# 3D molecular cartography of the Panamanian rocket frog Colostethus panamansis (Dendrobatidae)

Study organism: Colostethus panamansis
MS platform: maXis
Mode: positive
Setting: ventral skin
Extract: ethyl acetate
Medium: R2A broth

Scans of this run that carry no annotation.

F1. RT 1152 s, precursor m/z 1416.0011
strong [25-100%]	454.3391 567.4282 695.4916 863.6052 994.7209 1176.8325 1177.8396 1178.8292 1194.8401 1293.9292 1294.9384 1295.9528
medium [5-25%]	568.4273 599.4180 864.6179 881.6207 882.6036 995.7141 1081.7715 1195.8469 1398.9849 1400.0099

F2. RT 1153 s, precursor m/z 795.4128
strong [25-100%]	795.4128
medium [5-25%]	289.1801 705.4086
weak [0-5%]	95.0955 103.1305 111.0886 123.0441 185.1526 207.1176 209.1436 212.1171 212.1892 223.1074 287.1802 321.1620 392.3180 648.0860 659.4107 729.4763 738.4492 749.4019 791.5795

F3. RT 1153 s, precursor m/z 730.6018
strong [25-100%]	589.5720 590.5696
medium [5-25%]	95.0970 135.1338 137.1415 149.1179 164.0223 265.2755 294.3144 325.3075 387.1790 390.1999 404.2677 432.3037 536.2689 562.8560 591.5737 684.5306 693.9362 702.9326 717.9422 727.5664

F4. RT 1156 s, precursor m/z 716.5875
strong [25-100%]	575.5575 576.5554 577.5721
medium [5-25%]	135.1269 149.1411 150.1403 163.1646 164.0184 212.1860 219.2299 237.2469 265.2762 280.2888 339.3146 341.2384 435.8086 454.3316 473.2680 573.5502 578.5745 714.5081
weak [0-5%]	311.2775

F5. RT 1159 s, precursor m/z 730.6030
strong [25-100%]	589.5721 590.5732
medium [5-25%]	117.0980 120.9821 135.1310 136.1327 165.1024 175.1528 251.2523 265.2809 267.1454 336.0688 339.3172 427.2737 564.5472 591.5798 592.6046 702.9379 723.9662 727.5674
weak [0-5%]	294.3052 519.0511

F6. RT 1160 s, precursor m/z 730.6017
strong [25-100%]	589.5741 590.5753
medium [5-25%]	109.1108 117.1087 120.9815 137.0718 149.1478 185.0932 210.1160 219.1572 265.2822 325.3008 326.3010 339.3152 419.2334 563.5293 591.5806 694.4489 702.9716 715.4525 723.9586 727.5662

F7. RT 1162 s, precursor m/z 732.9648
strong [25-100%]	589.5750 590.5762
medium [5-25%]	175.1527 179.1225 219.2365 265.2763 294.3022 307.0994 567.4203 591.5818 592.5880 717.9539 730.5401 732.9714
weak [0-5%]	147.1328 321.2733 337.0341 371.2268 723.9532 729.7382 730.5943 730.6927

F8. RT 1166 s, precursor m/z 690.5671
strong [25-100%]	549.5373 550.5406
medium [5-25%]	121.1144 135.1291 237.2432 239.2591 280.2907 282.3076 311.2924 551.5484
weak [0-5%]	95.0909 97.1115 123.1259 125.1437 165.1841 221.1544 566.4279

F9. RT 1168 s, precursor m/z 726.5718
strong [25-100%]	164.0257 563.5540 585.5393 589.5695
medium [5-25%]	137.0751 182.0268 197.0940 265.2804 325.3013 369.2207 403.2239 427.2644 552.8736 564.5570 565.5690 586.5318 683.5148 683.5417 684.5253 722.4680 723.4745 726.5730

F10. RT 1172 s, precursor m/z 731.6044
strong [25-100%]	589.5697 590.5765
medium [5-25%]	111.1269 149.1492 151.1584 591.5795 717.9597 719.4643
weak [0-5%]	123.1164 131.0923 144.1112 164.0266 165.1726 183.1164 195.1227 227.0843 251.1453 261.2058 325.3054 340.3391 363.1953 703.9415

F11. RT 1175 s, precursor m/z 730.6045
strong [25-100%]	589.5695 590.5816
medium [5-25%]	97.0727 111.1290 120.9730 164.0265 184.0929 233.1998 237.2280 251.2543 265.2723 325.3033 564.5462 586.5488 587.5526 591.5822 684.5298 723.9557 727.5254
weak [0-5%]	212.0436 589.5127 727.4376

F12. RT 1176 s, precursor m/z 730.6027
strong [25-100%]	589.5696 590.5757
medium [5-25%]	113.1083 120.9787 123.0546 164.0245 233.2443 265.2720 294.3147 352.0968 381.3192 564.5568 565.5624 591.5778 592.5977 684.5373 703.9625
weak [0-5%]	184.0645 208.1429 339.3225 652.3466 728.5651
